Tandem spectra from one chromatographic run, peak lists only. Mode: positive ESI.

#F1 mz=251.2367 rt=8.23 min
**> 30 %** 233.226,251.237
**10–30 %** 81.070,83.086,95.086,97.101,109.101,121.101,135.117,149.132

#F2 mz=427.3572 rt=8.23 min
**> 30 %** 165.091,427.357
**10–30 %** 205.123
**≤ 10 %** 81.070,83.086,97.101,109.102,149.096,163.112,191.107

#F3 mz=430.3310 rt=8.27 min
**> 30 %** 120.081,166.086
**10–30 %** 430.331
**≤ 10 %** 137.132,199.169,384.325

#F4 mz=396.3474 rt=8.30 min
**> 30 %** 86.097,132.102
**10–30 %** 350.341,396.347
**≤ 10 %** 378.336

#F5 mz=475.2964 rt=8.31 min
**> 30 %** 307.109,363.171,419.234
**10–30 %** 251.046,475.297

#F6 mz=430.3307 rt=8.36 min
**> 30 %** 120.081,166.086
**10–30 %** 430.331
**≤ 10 %** 384.325

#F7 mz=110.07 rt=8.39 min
**> 30 %** 87.005,110.072
**≤ 10 %** 77.999,83.061,90.948,96.010

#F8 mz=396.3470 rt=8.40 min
**> 30 %** 86.097,132.102
**10–30 %** 350.341,396.347
**≤ 10 %** 378.336

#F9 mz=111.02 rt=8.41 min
**> 30 %** 88.005,97.010
**≤ 10 %** 78.999,87.005,94.066,106.015

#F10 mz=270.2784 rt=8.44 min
**> 30 %** 270.279
**≤ 10 %** 85.102,268.038

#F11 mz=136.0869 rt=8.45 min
**> 30 %** 95.061,136.087
**10–30 %** 96.069,109.076
**≤ 10 %** 82.066,83.061,91.055,93.045,109.011,119.060

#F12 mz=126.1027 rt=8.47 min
**> 30 %** 109.076,126.103
**10–30 %** 85.077
**≤ 10 %** 82.066,83.061,84.056,84.081,86.084,96.081,99.092

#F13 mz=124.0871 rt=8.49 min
**> 30 %** 124.087
**10–30 %** 83.061,107.061
**≤ 10 %** 80.050,81.045,82.053,82.066,83.024,83.056,97.076

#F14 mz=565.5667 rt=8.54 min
**> 30 %** 281.295,282.279,299.305,309.326,310.310,327.336,565.566
**≤ 10 %** 89.060,171.138,310.281

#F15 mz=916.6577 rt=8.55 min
**> 30 %** 171.138,227.200,916.656
**10–30 %** 199.169
**≤ 10 %** 89.060,133.086,215.164,271.227

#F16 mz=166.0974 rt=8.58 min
**> 30 %** 124.087,166.097
**≤ 10 %** 84.045,107.061,115.964,120.081,123.092,125.071,142.967,148.087

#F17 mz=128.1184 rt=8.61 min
**> 30 %** 85.077,111.092
**10–30 %** 128.118
**≤ 10 %** 85.040

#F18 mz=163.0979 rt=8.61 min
**> 30 %** 81.045,82.053,122.071,123.079,163.098
**10–30 %** 136.087,140.082
**≤ 10 %** 95.061,98.072,120.056

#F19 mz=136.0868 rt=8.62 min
**> 30 %** 95.061,136.087
**10–30 %** 96.069,109.076
**≤ 10 %** 82.066,83.061,91.055,93.045,107.061,119.061

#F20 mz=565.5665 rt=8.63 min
**> 30 %** 281.295,282.279,299.305,309.326,310.310,327.337,565.566
**≤ 10 %** 89.060,133.086,547.557

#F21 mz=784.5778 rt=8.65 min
**> 30 %** 171.138,227.200,784.578
**10–30 %** 199.169
**≤ 10 %** 89.060,133.086,271.226

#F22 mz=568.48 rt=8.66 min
**> 30 %** 89.060,133.086,177.112,551.451,568.480
**10–30 %** 85.102,313.310,327.201,357.335
**≤ 10 %** 221.138

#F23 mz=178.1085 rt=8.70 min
**> 30 %** 110.072,136.087,137.082,178.108
**10–30 %** 95.061,161.082
**≤ 10 %** 96.056,109.076,112.087,135.067

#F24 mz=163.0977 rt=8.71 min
**> 30 %** 81.045,82.053,122.071,123.079,163.098
**10–30 %** 136.087,140.082
**≤ 10 %** 95.061,98.072,146.071

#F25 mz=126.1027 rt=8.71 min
**> 30 %** 85.077,109.076,126.103
**≤ 10 %** 82.066,83.061,84.056,84.081,86.084,96.081,99.092

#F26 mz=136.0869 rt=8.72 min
**> 30 %** 95.061,136.087
**10–30 %** 96.069,109.076
**≤ 10 %** 82.066,83.061,93.045,94.049,107.061,119.061

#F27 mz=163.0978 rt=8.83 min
**> 30 %** 81.045,82.053,122.071,123.079,163.098
**10–30 %** 136.087,140.082
**≤ 10 %** 95.061,121.076,146.071

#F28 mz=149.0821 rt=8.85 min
**> 30 %** 108.069,122.071,149.082
**10–30 %** 107.061,108.057,140.082
**≤ 10 %** 81.045,85.040,109.064,132.056

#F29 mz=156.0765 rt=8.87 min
**> 30 %** 98.048,110.072,139.074
**10–30 %** 98.097
**≤ 10 %** 97.077,111.092,113.108,114.066,139.123,156.076

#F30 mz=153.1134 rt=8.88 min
**> 30 %** 112.087,153.113
**10–30 %** 85.077,95.061,110.072,111.080,111.092,136.087
**≤ 10 %** 109.076,126.103

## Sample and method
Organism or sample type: Homo sapiens
MS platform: Q Exactive
Study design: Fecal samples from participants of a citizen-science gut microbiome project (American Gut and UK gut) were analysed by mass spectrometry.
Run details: material: feces; method: Q Exactive
Project: AMG SeedGrant
